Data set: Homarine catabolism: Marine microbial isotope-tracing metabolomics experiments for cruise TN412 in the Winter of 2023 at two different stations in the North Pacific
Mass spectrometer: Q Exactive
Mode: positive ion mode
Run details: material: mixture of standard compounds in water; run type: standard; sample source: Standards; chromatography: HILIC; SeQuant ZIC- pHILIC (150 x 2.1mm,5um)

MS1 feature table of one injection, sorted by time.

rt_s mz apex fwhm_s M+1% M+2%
695 136.087 5.6e4 23 - -
695 87.092 4.4e4 32 - -
695 98.985 4.3e4 6 - -
695 107.071 4.0e4 35 - -
695 171.959 3.1e4 16 - -
695 239.985 2.9e4 13 - -
696 123.067 6.4e4 27 - -
696 90.526 5.2e4 18 - -
696 165.064 4.7e4 10 - -
697 82.538 1.5e5 11 - -
697 336.087 1.4e5 11 - -
697 184.073 1.1e5 11 - -
697 131.683 8.4e4 10 - -
697 382.058 6.6e4 14 - -
697 115.051 6.1e4 9 - -
697 103.051 5.5e4 13 - -
697 148.097 4.1e4 35 - -
697 314.997 4.0e4 9 - -
698 321.106 2.1e5 11 30 -
698 132.157 1.1e5 5 - -
698 140.004 9.6e4 39 - -
698 320.072 8.8e4 10 - -
698 125.000 6.2e4 10 - -
698 296.066 5.7e4 5 - -
698 73.532 5.2e4 18 - -
698 269.095 4.6e4 7 - -
698 228.233 3.6e4 7 - -
698 82.066 3.6e4 21 - -
699 126.041 5.9e4 75 - -
699 108.056 3.8e4 22 - -
700 62.982 3.8e4 23 - -
701 363.089 1.0e5 34 - -
701 210.072 9.2e4 13 - -
701 169.058 9.1e4 13 - -
701 125.020 4.0e4 7 - -
702 148.074 6.6e4 17 - -
703 209.038 5.7e4 16 - -
703 278.049 4.2e4 13 - -
703 88.051 2.7e4 16 - -
703 85.029 2.6e4 8 - -
703 101.071 2.3e5 18 - -
703 87.056 1.2e5 27 - -
703 279.083 1.1e5 12 - -
703 111.056 8.8e4 65 - -
703 102.067 6.7e4 10 - -
703 129.066 6.3e4 13 - -
703 109.076 3.1e4 6 - -
704 171.076 1.3e5 15 - -
704 85.077 7.9e4 4 - -
704 320.109 4.8e4 16 - -
705 60.058 5.8e4 48 - -
706 116.034 4.0e4 14 - -
707 196.057 8.7e4 19 - -
707 115.123 4.9e4 25 - -
707 112.062 3.9e4 18 - -
708 155.043 6.6e4 18 - -
708 95.049 5.3e4 7 - -
708 195.023 5.0e4 16 - -
709 212.074 5.2e4 20 - -
709 112.050 4.7e4 10 - -
709 199.006 4.1e4 28 - -
709 177.025 3.9e4 13 - -
709 131.118 2.9e4 6 - -
709 91.051 2.7e4 33 - -
709 98.060 2.6e4 23 - -
710 154.990 6.8e4 4 - -
710 112.051 4.3e4 18 - -
710 156.991 3.9e4 19 - -
710 125.108 3.6e4 16 - -
710 290.269 3.5e4 14 - -
710 179.093 3.2e4 9 - -
710 396.187 3.1e4 11 - -
710 115.087 3.0e4 16 - -
710 112.175 2.9e4 20 - -
710 248.170 2.5e4 7 - -
711 84.064 4.5e4 23 - -
711 189.123 2.9e4 14 - -
712 274.057 3.1e4 21 - -
712 89.035 2.9e4 80 - -
713 87.045 2.5e4 26 - -
715 204.087 9.7e4 12 - -
715 95.050 6.7e4 8 - -
715 253.965 3.4e4 14 - -
716 101.026 6.8e4 49 - -
716 219.989 3.7e4 22 - -
716 141.066 3.6e4 20 - -
717 201.027 9.7e4 17 - -
717 259.008 4.2e4 28 - -
717 67.055 3.9e4 39 - -
717 256.166 3.1e4 48 - -
717 169.050 2.8e4 8 - -
717 118.035 4.1e4 22 - -
717 383.218 2.8e4 17 - -
717 186.076 2.6e4 11 - -
718 94.546 7.4e4 22 - -
718 410.166 4.6e4 13 - -
718 137.984 4.5e4 55 - -
718 117.103 3.2e4 7 - -
719 83.536 3.3e4 22 - -
721 173.043 4.2e4 10 - -
721 97.005 3.8e4 22 - -
722 95.050 6.9e4 19 - -
722 367.048 3.0e4 16 - -
723 224.014 3.4e4 18 - -
723 179.005 3.3e4 33 - -
724 122.071 1.8e5 23 10 -
724 408.074 7.2e4 13 - -
724 367.060 6.0e4 11 - -
724 407.040 3.4e4 15 - -
724 99.532 3.1e4 26 - -
725 423.055 3.2e4 11 - -
725 190.956 2.8e4 37 - -
726 113.109 9.4e4 10 - -
727 140.004 7.6e4 10 - -
728 90.092 1.0e5 248 - -
728 98.097 6.6e4 16 - -
728 130.933 2.9e4 26 - -
729 112.087 1.2e5 20 - -
729 145.050 1.0e5 12 - -
729 387.075 6.7e4 10 29 -
729 210.072 3.9e4 17 - -
729 168.012 3.6e4 17 - -
729 163.060 3.5e4 12 - -
729 245.051 3.3e4 11 - -
729 241.004 2.7e4 29 - -
730 365.093 1.8e5 12 27 -
730 85.077 1.0e5 6 - -
730 97.029 9.2e4 11 - -
730 367.110 6.8e4 12 - -
730 180.087 5.7e4 17 - -
730 103.087 5.5e4 16 - -
730 289.092 3.3e4 11 - -
730 114.956 3.0e4 16 - -
730 198.097 2.9e4 8 - -
730 179.093 2.8e4 11 - -
731 127.039 1.1e5 11 - -
731 388.181 3.3e4 11 - -
731 324.077 2.9e4 34 - -
731 382.130 2.5e4 11 - -
731 215.088 2.5e4 5 - -
732 325.113 1.2e5 11 - -
732 85.029 8.1e4 11 - -
732 343.123 5.3e4 11 - -
732 149.081 4.8e4 17 - -
732 139.098 4.4e4 15 - -
732 100.051 3.9e4 9 - -
732 422.097 3.1e4 7 - -
732 155.093 3.0e4 6 - -
732 167.093 2.6e4 9 - -
732 132.966 2.6e4 7 - -
734 198.185 3.4e4 40 - -
734 156.983 3.1e4 29 - -
734 111.805 3.0e4 57 - -
735 576.194 1.6e5 12 23 -
735 381.080 8.7e4 12 - -
735 94.547 7.1e4 11 - -
735 95.024 6.3e4 35 - -
735 88.040 5.8e4 16 - -
735 193.134 3.1e4 49 - -
735 158.154 2.7e4 37 - -
735 112.421 2.7e4 19 - -
735 171.138 2.6e4 10 - -
735 102.128 2.5e4 33 - -
735 99.044 5.4e4 21 - -
736 250.051 6.9e4 22 - -
736 60.057 5.9e4 5 - -
736 112.051 3.8e4 12 - -
736 63.064 2.6e4 37 - -
737 113.110 9.6e4 22 - -
737 313.143 3.9e4 39 - -
737 215.088 3.0e4 7 - -
738 377.056 7.2e4 20 - -
738 532.142 4.3e4 9 - -
738 111.044 4.2e4 8 - -
738 212.008 4.2e4 9 - -
738 196.089 3.4e4 18 - -
738 232.041 3.3e4 9 - -
738 348.071 3.1e4 6 - -
738 379.132 2.7e4 10 - -
739 117.055 1.2e5 16 - -
739 95.050 7.6e4 25 - -
739 126.022 4.2e4 10 - -
739 289.030 4.0e4 8 - -
739 305.008 3.2e4 7 - -
739 206.000 3.1e4 7 - -
739 288.044 2.8e4 7 - -
740 113.060 8.2e4 21 - -
740 230.006 8.2e4 11 - -
740 272.066 5.6e4 10 - -
740 247.017 4.5e4 13 - -
740 399.064 4.3e4 25 - -
740 335.080 4.3e4 6 - -
741 401.113 5.2e4 10 - -
741 330.060 3.9e4 11 - -
741 265.045 2.6e4 5 - -
742 180.062 9.5e4 15 - -
742 94.546 9.1e4 18 - -
742 330.073 5.1e4 12 - -
742 238.052 4.6e4 12 - -
742 165.114 4.1e4 12 - -
742 71.050 3.8e4 18 - -
742 169.041 3.4e4 13 - -
742 106.065 3.0e4 49 - -
743 98.097 6.1e4 104 - -
743 284.295 5.1e4 10 - -
743 159.030 3.8e4 34 - -
743 399.025 3.4e4 22 - -
744 153.077 2.7e4 13 - -
744 392.288 2.6e4 54 - -
745 377.043 7.2e4 21 31 -
745 357.070 6.9e4 24 - -
745 183.160 3.0e4 19 - -
745 156.991 2.9e4 28 - -
745 116.082 2.7e4 18 - -
746 112.087 1.1e5 10 - -
746 154.990 5.6e4 10 - -
746 118.035 4.1e4 26 - -
746 136.087 3.9e4 12 - -
746 284.988 3.6e4 9 - -
746 99.067 3.4e4 12 - -
746 156.983 3.2e4 20 - -
746 109.076 3.1e4 44 - -
746 157.097 3.0e4 30 - -
746 167.093 3.0e4 14 - -
746 149.117 2.7e4 20 - -
746 170.092 2.6e4 8 - -
747 149.064 1.6e5 10 - -
747 102.067 4.4e4 15 - -
747 152.082 3.5e4 9 - -
747 308.040 3.3e4 7 - -
747 232.004 3.0e4 16 - -
748 60.064 2.1e5 63 - -
748 211.056 8.8e4 10 - -
748 94.546 8.1e4 8 - -
748 233.038 7.7e4 13 - -
748 252.083 5.8e4 11 - -
748 227.034 5.3e4 8 - -
748 112.175 4.1e4 11 - -
748 160.012 3.2e4 60 - -
748 291.029 3.1e4 8 - -
749 212.074 5.8e4 52 - -
750 102.055 1.5e5 12 - -
750 292.063 3.6e4 11 - -
750 336.326 3.5e4 67 - -
750 260.113 3.2e4 18 - -
750 77.039 3.0e4 31 - -
750 99.532 2.9e4 10 - -
750 229.067 2.7e4 8 - -
750 200.042 2.6e4 40 - -
750 165.051 2.6e4 26 - -
750 225.021 1.3e5 105 - -
750 269.011 6.7e4 46 - -
750 314.002 3.0e4 37 - -
750 354.099 2.9e4 20 - -
750 112.421 2.6e4 32 - -
751 259.148 2.9e4 35 - -
752 98.060 2.7e4 25 - -
752 195.122 2.7e4 48 - -
753 133.097 3.3e4 14 - -
753 91.042 2.9e4 21 - -
754 112.051 3.9e4 6 - -
754 255.076 2.7e4 12 - -
755 94.546 9.2e4 14 - -
755 202.071 4.6e4 20 - -
756 86.097 1.7e5 34 - -
756 70.066 1.7e5 16 - -
756 60.058 6.8e4 21 - -
757 239.099 1.5e5 10 - -
757 198.085 1.5e5 12 - -
757 115.087 9.8e4 13 - -
757 270.148 2.9e4 41 - -
757 383.218 2.6e4 9 - -
757 222.112 2.6e4 25 - -
757 142.002 2.6e4 33 - -
758 116.071 1.3e5 14 - -
758 113.109 8.2e4 8 - -
758 114.055 8.1e4 14 - -
758 177.100 5.8e4 12 - -
758 141.066 4.3e4 18 - -
758 97.089 4.0e4 22 - -
758 226.022 4.0e4 39 - -
758 144.102 2.9e4 13 - -
759 265.080 1.7e5 13 14 21
759 200.103 4.0e4 8 - -
759 199.181 3.4e4 35 - -
759 245.095 3.4e4 15 - -
759 179.997 3.2e4 46 - -
759 130.098 2.8e4 13 - -
759 160.074 2.8e4 10 - -
759 109.102 2.5e4 64 - -
760 86.097 1.8e5 28 - -
760 98.985 5.4e4 10 - -
760 242.064 2.9e4 16 - -
761 185.070 3.5e4 13 - -
761 264.046 3.3e4 15 - -
761 348.036 3.1e4 16 - -
761 139.098 3.0e4 10 - -
761 321.037 3.0e4 14 - -
762 206.055 1.2e5 11 - -
762 262.051 1.1e5 12 - -
762 88.022 5.0e4 10 - -
762 314.998 3.6e4 24 - -
762 73.065 2.9e4 72 - -
763 125.000 5.4e4 10 - -
763 298.097 5.2e4 19 - -
763 90.038 3.5e4 14 - -
763 171.959 3.0e4 33 - -
763 105.045 2.7e4 77 - -
764 291.044 8.1e4 12 - -
764 93.041 3.3e4 20 - -
764 287.062 3.2e4 11 - -
764 281.058 2.9e4 14 - -
764 332.058 1.0e5 12 18 -
764 113.110 1.0e5 8 - -
764 197.041 7.8e4 9 - -
764 219.023 6.9e4 10 - -
764 323.070 3.2e4 16 - -
764 241.004 2.7e4 53 - -
764 179.005 2.7e4 10 - -
765 94.546 9.1e4 12 - -
765 88.040 7.1e4 12 - -
765 154.990 7.0e4 8 - -
765 190.956 4.1e4 38 - -
765 116.034 3.9e4 9 - -
765 130.933 3.5e4 46 - -
765 233.981 3.4e4 26 - -
765 114.128 3.4e4 21 - -
765 278.047 3.1e4 9 - -
765 167.093 3.1e4 13 - -
765 177.051 2.9e4 11 - -
765 149.082 2.9e4 32 - -
766 277.013 3.3e4 10 - -
766 217.989 2.6e4 6 - -
767 250.094 6.5e4 16 - -
767 238.066 4.5e4 21 - -
767 340.083 2.6e4 35 - -
768 74.024 3.7e4 11 - -
769 443.134 3.8e4 16 - -
769 159.016 3.3e4 29 - -
769 77.039 3.2e4 32 - -
769 270.148 2.7e4 7 - -
769 83.038 2.6e4 8 - -
770 217.089 5.0e4 22 - -
770 173.992 4.4e4 30 - -
770 157.979 3.4e4 41 - -
770 462.141 2.7e4 22 - -
772 60.058 5.6e4 8 - -
773 313.000 1.1e5 49 35 -
773 95.050 8.8e4 13 - -
773 101.026 8.0e4 45 - -
773 114.956 4.2e4 18 - -
773 253.965 3.7e4 13 - -
773 240.998 3.6e4 25 - -
773 267.976 2.8e4 37 - -
773 236.953 2.7e4 17 - -
774 140.004 1.1e5 46 - -
774 158.015 9.3e4 43 - -
774 113.109 8.9e4 4 - -
774 154.948 3.9e4 15 - -
775 199.042 1.2e5 59 - -
775 102.022 8.8e4 119 - -
775 241.019 6.3e4 38 - -
775 240.022 6.1e4 39 - -
775 166.071 4.3e4 38 - -
775 223.987 4.1e4 27 - -
775 239.985 4.1e4 17 - -
775 163.033 3.8e4 57 - -
775 132.102 3.2e4 8 - -
775 115.087 2.9e4 20 - -
775 242.020 2.7e4 13 - -
775 124.051 2.6e4 8 - -
776 60.065 1.9e5 6 - -
776 231.983 7.7e4 41 - -
776 60.058 6.7e4 5 - -
776 131.118 3.0e4 24 - -
776 295.101 2.9e4 12 - -
777 239.021 1.4e5 40 - -
777 237.987 1.1e5 39 - -
777 113.110 8.7e4 15 - -
777 195.974 7.0e4 38 - -
778 183.028 1.9e5 97 - -
778 238.988 4.2e4 42 - -
779 94.546 8.8e4 24 - -
779 118.035 5.6e4 18 - -
779 110.097 4.0e4 37 - -
780 155.982 2.2e5 94 13 -
780 336.115 6.6e4 11 - -
780 227.018 4.1e4 45 - -
780 91.030 3.6e4 14 - -
781 304.027 1.5e5 11 23 19
781 263.013 6.9e4 12 - -
781 326.009 3.9e4 9 - -
781 320.005 3.4e4 9 - -
781 142.002 2.6e4 4 - -
782 91.051 2.8e4 38 - -
782 392.288 2.7e4 33 - -
782 167.093 2.5e4 6 - -
783 101.071 1.6e5 5 - -
783 102.034 8.8e4 32 - -
783 262.002 3.9e4 8 - -
